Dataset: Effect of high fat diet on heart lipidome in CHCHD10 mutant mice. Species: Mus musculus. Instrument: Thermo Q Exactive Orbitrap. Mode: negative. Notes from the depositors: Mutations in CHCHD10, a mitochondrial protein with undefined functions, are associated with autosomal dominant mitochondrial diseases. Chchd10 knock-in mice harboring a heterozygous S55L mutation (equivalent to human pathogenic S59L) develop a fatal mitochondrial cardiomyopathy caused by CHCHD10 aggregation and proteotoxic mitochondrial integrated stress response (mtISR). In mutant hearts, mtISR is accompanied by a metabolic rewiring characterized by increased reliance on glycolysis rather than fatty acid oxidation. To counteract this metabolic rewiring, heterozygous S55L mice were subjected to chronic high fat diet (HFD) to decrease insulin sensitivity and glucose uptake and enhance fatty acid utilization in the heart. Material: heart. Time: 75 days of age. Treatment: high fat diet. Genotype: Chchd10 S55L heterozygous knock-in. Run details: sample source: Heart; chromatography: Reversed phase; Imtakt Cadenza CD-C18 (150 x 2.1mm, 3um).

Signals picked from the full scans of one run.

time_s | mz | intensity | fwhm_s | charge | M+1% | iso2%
1429 | 410.1625 | 7.5e4 | 23 | 1 | 22 | -
1432 | 1418.1069 | 5.8e4 | 12 | 1 | 87 | 60
1432 | 969.9968 | 4.9e4 | 11 | 1 | 70 | -
1434 | 876.8048 | 8.0e4 | 10 | 1 | 53 | -
1434 | 902.8205 | 7.9e4 | 11 | 1 | 69 | -
1434 | 928.8367 | 4.4e4 | 17 | 1 | 68 | -
1434 | 737.4956 | 4.1e4 | 12 | 2 | 102 | -
1435 | 723.4803 | 1.1e5 | 11 | 2 | 107 | -
1438 | 733.0504 | 6.1e4 | 97 | - | - | -
1440 | 735.0450 | 1.3e5 | 113 | - | - | -
1445 | 396.1468 | 5.6e4 | 10 | - | - | -
1445 | 424.1785 | 4.1e4 | 8 | - | - | -
1446 | 885.5520 | 1.3e5 | 6 | 1 | 49 | -
1446 | 850.5620 | 7.3e4 | 5 | 1 | 57 | -
1446 | 494.1065 | 6.7e4 | 10 | 1 | 22 | 46
1446 | 410.1626 | 5.9e4 | 8 | - | - | -
1446 | 492.1099 | 5.4e4 | 13 | 1 | 28 | -
1446 | 776.5609 | 4.6e4 | 43 | - | - | -
1448 | 956.8678 | 3.9e4 | 8 | 1 | 87 | -
1450 | 1486.1666 | 1.1e5 | 12 | 1 | 102 | 52
1450 | 930.8517 | 8.1e4 | 11 | 1 | 69 | -
1451 | 904.8362 | 7.9e4 | 10 | 1 | 68 | 25
1451 | 736.0459 | 6.9e4 | 105 | - | - | -
1452 | 723.4803 | 1.1e5 | 11 | 2 | 102 | -
1452 | 706.9405 | 6.9e4 | 14 | 1 | 50 | 37
1454 | 1165.8727 | 4.6e4 | 11 | 2 | 83 | -
1454 | 242.1766 | 4.6e4 | 103 | - | - | -
1464 | 492.1099 | 6.4e4 | 8 | 1 | 25 | 106
1464 | 396.1467 | 5.3e4 | 7 | - | - | -
1464 | 410.1626 | 4.7e4 | 7 | - | - | -
1468 | 1465.9715 | 3.3e5 | 280 | - | - | -
1468 | 932.8676 | 4.6e4 | 11 | 1 | 64 | 25
1470 | 451.2926 | 5.4e4 | 65 | 1 | 31 | -
1471 | 724.4862 | 8.8e4 | 13 | - | - | -
1472 | 254.0650 | 1.6e5 | 16 | 1 | 10 | -
1474 | 361.1639 | 8.1e4 | 16 | 1 | 16 | -
1475 | 766.5409 | 3.0e5 | 24 | 1 | 47 | 13
1475 | 790.5409 | 2.3e5 | 25 | 1 | 51 | -
1475 | 830.5938 | 1.6e5 | 25 | 1 | 53 | -
1475 | 742.5409 | 1.3e5 | 12 | - | - | -
1475 | 832.6086 | 1.3e5 | 12 | 1 | 49 | 13
1475 | 885.5517 | 1.2e5 | 17 | 1 | 50 | 30
1475 | 854.5936 | 1.0e5 | 25 | 1 | 62 | -
1475 | 792.5555 | 9.8e4 | 12 | 1 | 38 | -
1475 | 774.5460 | 9.6e4 | 22 | - | - | -
1475 | 723.4800 | 8.3e4 | 13 | 2 | 91 | -
1475 | 378.1539 | 7.9e4 | 16 | - | - | -
1475 | 850.5620 | 7.9e4 | 12 | 1 | 50 | -
1475 | 746.5149 | 6.8e4 | 16 | 1 | 66 | -
1475 | 826.5625 | 5.9e4 | 13 | 1 | 51 | -
1475 | 724.9888 | 5.4e4 | 13 | - | - | -
1475 | 750.5460 | 5.2e4 | 24 | 1 | 59 | -
1475 | 804.5782 | 5.0e4 | 32 | 1 | 41 | 27
1475 | 762.5095 | 4.5e4 | 17 | - | - | -
1475 | 802.5620 | 4.5e4 | 26 | - | - | -
1475 | 764.5249 | 4.4e4 | 17 | 1 | 44 | -
1475 | 744.5544 | 4.3e4 | 11 | 1 | 43 | -
1476 | 271.0552 | 2.2e5 | 16 | 1 | 10 | -
1476 | 734.0491 | 6.4e4 | 108 | - | - | -
1476 | 737.0434 | 5.3e4 | 96 | - | - | -
1489 | 743.5443 | 6.4e4 | 22 | - | - | -
1489 | 834.5310 | 4.0e4 | 26 | 1 | 61 | -
1492 | 1466.9744 | 1.2e5 | 270 | - | - | -
1492 | 221.8428 | 4.2e4 | 90 | - | - | -
1493 | 219.8457 | 5.9e4 | 99 | - | - | -
1493 | 261.8929 | 4.0e4 | 180 | - | - | -
1498 | 257.8197 | 8.2e4 | 99 | - | - | -
1498 | 255.8227 | 8.1e4 | 104 | - | - | -
1502 | 297.8696 | 5.4e4 | 157 | - | - | -
1510 | 347.0604 | 4.0e4 | 163 | - | - | -
1522 | 410.1628 | 1.4e5 | 139 | - | - | -
1523 | 492.1103 | 2.0e5 | 124 | - | - | -
1523 | 396.1470 | 1.5e5 | 141 | - | - | -
1524 | 424.1787 | 1.0e5 | 140 | 1 | 24 | -
1525 | 299.8667 | 5.3e4 | 148 | - | - | -
1530 | 382.1315 | 5.0e4 | 139 | - | - | -
1531 | 493.1129 | 5.4e4 | 121 | - | - | -
1533 | 494.1069 | 2.3e5 | 140 | - | - | -
1539 | 496.1034 | 1.1e5 | 121 | 1 | 26 | -
1544 | 481.1246 | 4.1e4 | 128 | - | - | -
1545 | 269.0440 | 4.8e4 | 187 | - | - | -
1550 | 495.1099 | 6.1e4 | 140 | - | - | -
1553 | 1258.1281 | 8.1e4 | 9 | 1 | 74 | 47
1567 | 495.1401 | 4.0e4 | 130 | - | - | -
1593 | 296.0630 | 4.2e4 | 146 | - | - | -
1597 | 636.8805 | 4.3e4 | 146 | - | - | -
1604 | 379.1571 | 9.3e4 | 144 | - | - | -
1605 | 393.1728 | 8.3e4 | 141 | - | - | -
1613 | 635.8838 | 5.8e4 | 146 | - | - | -
1617 | 634.8831 | 1.2e5 | 147 | - | - | -
1617 | 632.8879 | 5.3e4 | 146 | - | - | -
1620 | 633.8870 | 5.8e4 | 145 | - | - | -
1627 | 766.5414 | 5.0e5 | 5 | 1 | 51 | -
1627 | 830.5945 | 3.6e5 | 5 | 1 | 49 | -
1627 | 790.5416 | 2.8e5 | 5 | 1 | 60 | -
1627 | 832.6094 | 2.8e5 | 5 | - | - | -
1627 | 854.5941 | 2.6e5 | 5 | - | - | -
1627 | 742.5419 | 2.3e5 | 5 | - | - | -
1627 | 792.5558 | 1.5e5 | 7 | - | - | -
1627 | 774.5465 | 1.3e5 | 5 | - | - | -
1627 | 746.5157 | 1.0e5 | 7 | - | - | -
1627 | 1474.9857 | 7.5e4 | 5 | - | - | -
1627 | 834.5316 | 7.0e4 | 5 | 1 | 50 | -
1627 | 609.5595 | 5.6e4 | 5 | - | - | -
1629 | 407.1883 | 6.5e4 | 141 | - | - | -
1638 | 316.9101 | 4.4e4 | 14 | - | - | -
1639 | 384.8979 | 4.3e4 | 12 | - | - | -
1640 | 299.9198 | 5.1e4 | 19 | - | - | -
1641 | 341.1098 | 4.6e4 | 15 | - | - | -
1641 | 322.0528 | 4.5e4 | 135 | - | - | -
1643 | 595.8614 | 8.0e4 | 6 | - | - | -
1643 | 367.9074 | 7.6e4 | 18 | - | - | -
1643 | 458.0281 | 6.9e4 | 9 | 1 | 19 | -
1643 | 554.8923 | 6.4e4 | 5 | - | - | -
1643 | 663.8492 | 6.2e4 | 6 | - | - | -
1643 | 387.1157 | 5.3e4 | 17 | - | - | -
1643 | 527.8728 | 5.3e4 | 6 | - | - | -
1643 | 690.8679 | 5.3e4 | 6 | - | - | -
1643 | 390.0405 | 5.2e4 | 10 | - | - | -
1643 | 622.8801 | 5.0e4 | 6 | - | - | -
1643 | 486.9051 | 4.8e4 | 6 | - | - | -
1643 | 238.9324 | 4.0e4 | 12 | - | - | -
1644 | 605.8907 | 2.9e5 | 7 | - | - | -
1644 | 537.9026 | 2.6e5 | 9 | 1 | 7 | -
1644 | 469.9142 | 2.0e5 | 9 | - | - | -
1644 | 673.8783 | 2.0e5 | 7 | - | - | -
1644 | 333.9389 | 1.6e5 | 11 | - | - | -
1644 | 401.9263 | 1.4e5 | 11 | - | - | -
1644 | 510.8826 | 1.3e5 | 9 | - | - | -
1644 | 503.8826 | 7.8e4 | 11 | 1 | 20 | -
1644 | 442.8952 | 7.5e4 | 10 | - | - | -
1644 | 435.8950 | 6.7e4 | 11 | 1 | 18 | -
1644 | 526.0156 | 6.6e4 | 9 | - | - | -
1644 | 265.9513 | 6.5e4 | 12 | - | - | -
1644 | 661.9914 | 6.5e4 | 6 | - | - | -
1644 | 306.9198 | 6.4e4 | 11 | - | - | -
1644 | 729.9787 | 6.2e4 | 6 | - | - | -
1644 | 594.0035 | 5.9e4 | 9 | - | - | -
1644 | 731.8368 | 5.6e4 | 6 | - | - | -
1644 | 707.8462 | 4.8e4 | 6 | - | - | -
1644 | 867.8124 | 4.7e4 | 5 | - | - | -
1644 | 797.9665 | 4.5e4 | 6 | - | - | -
1644 | 826.8444 | 4.3e4 | 5 | - | - | -
1644 | 580.8672 | 4.2e4 | 7 | - | - | -
1644 | 716.8445 | 4.2e4 | 9 | - | - | -
1645 | 792.8624 | 4.3e5 | 6 | 1 | 13 | 6
1645 | 860.8500 | 3.0e5 | 6 | 1 | 17 | -
1645 | 235.9265 | 2.2e5 | 9 | 1 | 17 | -
1645 | 928.8381 | 2.0e5 | 6 | 1 | 18 | -
1645 | 249.9787 | 1.9e5 | 10 | - | - | -
1645 | 741.8655 | 1.9e5 | 7 | - | - | -
1645 | 809.8524 | 1.4e5 | 7 | - | - | -
1645 | 578.8706 | 1.4e5 | 9 | - | - | -
1645 | 439.8894 | 1.3e5 | 6 | - | - | -
1645 | 646.8588 | 1.3e5 | 9 | - | - | -
1645 | 996.8259 | 1.2e5 | 6 | - | - | -
1645 | 714.8457 | 1.2e5 | 7 | - | - | -
1645 | 877.8392 | 1.2e5 | 7 | - | - | -
1645 | 507.8769 | 1.2e5 | 6 | - | - | -
1645 | 689.8518 | 1.0e5 | 9 | - | - | -
1645 | 575.8648 | 1.0e5 | 6 | - | - | -
1645 | 782.8339 | 9.6e4 | 11 | - | - | -
1645 | 643.8523 | 9.2e4 | 6 | - | - | -
1645 | 371.9016 | 9.1e4 | 6 | - | - | -
1645 | 711.8402 | 8.9e4 | 5 | - | - | -
1645 | 706.9415 | 8.5e4 | 10 | 1 | 43 | 28
1645 | 850.8211 | 7.4e4 | 10 | - | - | -
1645 | 1064.8138 | 6.4e4 | 6 | - | - | -
1645 | 779.8270 | 6.2e4 | 6 | - | - | -
1645 | 847.8154 | 6.2e4 | 5 | - | - | -
1645 | 918.8101 | 5.5e4 | 10 | - | - | -
1645 | 374.9074 | 4.9e4 | 12 | - | - | -
1645 | 639.8577 | 4.9e4 | 7 | - | - | -
1645 | 571.8699 | 4.8e4 | 9 | - | - | -
1645 | 986.7980 | 4.4e4 | 9 | - | - | -
1645 | 648.8558 | 4.1e4 | 7 | - | - | -
1646 | 604.8733 | 5.4e5 | 7 | - | - | -
1646 | 672.8611 | 4.3e5 | 7 | - | - | -
1646 | 740.8486 | 3.7e5 | 7 | - | - | -
1646 | 808.8363 | 3.0e5 | 6 | - | - | -
1646 | 876.8243 | 2.1e5 | 6 | - | - | -
1646 | 944.8118 | 1.4e5 | 6 | 1 | 42 | -
1646 | 582.8821 | 1.1e5 | 7 | - | - | -
1646 | 650.8692 | 1.1e5 | 5 | - | - | -
1646 | 1012.8006 | 1.0e5 | 7 | 1 | 50 | -
1646 | 514.8944 | 1.0e5 | 9 | - | - | -
1646 | 621.8640 | 9.7e4 | 10 | - | - | -
1646 | 757.8389 | 9.1e4 | 9 | - | - | -
1646 | 553.8763 | 8.8e4 | 11 | - | - | -
1646 | 825.8265 | 8.7e4 | 7 | - | - | -
1646 | 892.7997 | 8.6e4 | 7 | - | - | -
1646 | 378.9193 | 7.0e4 | 11 | - | - | -
1646 | 730.8207 | 6.8e4 | 6 | - | - | -
1646 | 893.8139 | 6.5e4 | 7 | - | - | -
1646 | 1080.7889 | 6.3e4 | 6 | 1 | 55 | -
1646 | 718.8570 | 6.2e4 | 6 | - | - | -
1646 | 485.8885 | 6.1e4 | 12 | - | - | -
1646 | 662.8371 | 5.3e4 | 12 | - | - | -
1646 | 594.8436 | 5.2e4 | 5 | - | - | -
1646 | 934.7879 | 5.1e4 | 10 | 1 | 71 | 40
1646 | 742.8468 | 4.6e4 | 5 | - | - | -
1646 | 606.8724 | 4.1e4 | 7 | - | - | -
1646 | 854.8327 | 4.0e4 | 5 | - | - | -
1646 | 362.9416 | 3.9e4 | 6 | - | - | -
1648 | 536.8854 | 4.5e5 | 7 | - | - | -
1648 | 468.8978 | 2.8e5 | 9 | 1 | 6 | -
1648 | 400.9102 | 1.4e5 | 9 | - | - | -
1648 | 620.8471 | 1.3e5 | 7 | - | - | -
1648 | 688.8351 | 1.2e5 | 7 | - | - | -
1648 | 824.8100 | 1.1e5 | 6 | - | - | -
1648 | 756.8221 | 1.0e5 | 9 | - | - | -
1648 | 332.9227 | 9.9e4 | 10 | - | - | -
1648 | 446.9070 | 7.1e4 | 10 | - | - | -
1648 | 960.7877 | 6.0e4 | 7 | 1 | 91 | -
1648 | 866.8013 | 5.8e4 | 11 | - | - | -
1648 | 598.8563 | 5.4e4 | 6 | - | - | -
1648 | 766.8610 | 5.3e4 | 10 | - | - | -
1648 | 396.8918 | 5.2e4 | 11 | - | - | -
1648 | 685.8412 | 4.7e4 | 7 | - | - | -
1648 | 617.8532 | 4.7e4 | 7 | - | - | -
1648 | 1028.7749 | 4.6e4 | 6 | 1 | 86 | -
1648 | 310.9318 | 4.2e4 | 11 | - | - | -
1648 | 760.8469 | 4.0e4 | 7 | - | - | -
1648 | 600.8555 | 4.0e4 | 7 | - | - | -
1649 | 552.8595 | 8.1e4 | 10 | - | - | -
1649 | 624.8698 | 7.1e4 | 10 | - | - | -
1649 | 798.8115 | 5.9e4 | 11 | - | - | -
1649 | 692.8575 | 5.7e4 | 7 | - | - | -
1649 | 698.8746 | 5.5e4 | 11 | - | - | -
1649 | 834.8492 | 5.2e4 | 10 | - | - | -
1649 | 630.8879 | 5.1e4 | 13 | - | - | -
1649 | 484.8722 | 4.5e4 | 9 | - | - | -
1649 | 950.7641 | 4.2e4 | 7 | 1 | 56 | -
1649 | 264.9350 | 3.9e4 | 12 | - | - | -
1650 | 594.8579 | 5.4e4 | 6 | - | - | -
1650 | 458.8807 | 5.0e4 | 10 | - | - | -
1650 | 556.8821 | 4.8e4 | 17 | - | - | -
1650 | 746.8051 | 4.7e4 | 9 | - | - | -
1650 | 640.8440 | 4.3e4 | 9 | - | - | -
1650 | 882.7784 | 4.3e4 | 9 | - | - | -
1650 | 678.8177 | 4.1e4 | 9 | - | - | -
1650 | 608.8939 | 4.0e4 | 11 | - | - | -
1650 | 814.7899 | 4.0e4 | 9 | 1 | 54 | -
1651 | 322.9052 | 5.1e4 | 12 | - | - | -
1651 | 254.9176 | 4.7e4 | 14 | - | - | -
1651 | 390.8923 | 4.3e4 | 14 | - | - | -
1651 | 526.8705 | 4.2e4 | 11 | - | - | -
1651 | 610.8309 | 4.1e4 | 7 | - | - | -
1653 | 404.9305 | 3.9e4 | 15 | - | - | -
1654 | 830.5950 | 1.6e5 | 6 | 1 | 45 | -
1654 | 854.5949 | 1.2e5 | 7 | 1 | 60 | 29
1654 | 850.5637 | 9.4e4 | 6 | 1 | 53 | -
1654 | 826.5637 | 8.4e4 | 6 | 1 | 44 | -
1654 | 804.5792 | 6.3e4 | 6 | 1 | 45 | -
1654 | 592.5310 | 5.2e4 | 5 | - | - | -
1654 | 828.5770 | 4.9e4 | 6 | 1 | 39 | -
1654 | 878.5950 | 4.5e4 | 6 | 1 | 50 | -
1654 | 626.5502 | 3.9e4 | 5 | - | - | -
1655 | 766.5420 | 1.3e5 | 6 | 1 | 43 | 13
1655 | 885.5532 | 1.1e5 | 6 | 1 | 46 | 19
1655 | 790.5422 | 9.7e4 | 6 | 1 | 48 | -
1655 | 832.6096 | 8.6e4 | 7 | 1 | 43 | 16
1655 | 802.5637 | 6.7e4 | 6 | 1 | 55 | -
1655 | 742.5421 | 6.1e4 | 6 | 1 | 39 | 24
1660 | 336.9426 | 4.5e4 | 15 | 1 | 14 | -
1661 | 310.9319 | 4.2e4 | 88 | - | - | -
1664 | 354.0623 | 7.4e4 | 23 | 1 | 13 | -
1665 | 346.0568 | 1.1e5 | 38 | 1 | 15 | -
1667 | 611.1468 | 4.3e4 | 44 | 1 | 33 | -
1672 | 347.0409 | 5.0e4 | 83 | 1 | 13 | -
1678 | 834.5320 | 5.5e4 | 45 | 1 | 50 | -
1723 | 434.8731 | 5.4e4 | 56 | - | - | -
1724 | 242.9441 | 6.0e4 | 88 | - | - | -
1724 | 322.8876 | 4.5e4 | 63 | - | - | -
1729 | 414.8909 | 4.4e4 | 69 | - | - | -
1733 | 476.8614 | 4.6e4 | 54 | 1 | 12 | -
1737 | 304.9149 | 2.4e5 | 61 | - | - | -
1739 | 372.9025 | 5.5e4 | 62 | - | - | -
1742 | 321.9050 | 4.5e4 | 62 | - | - | -
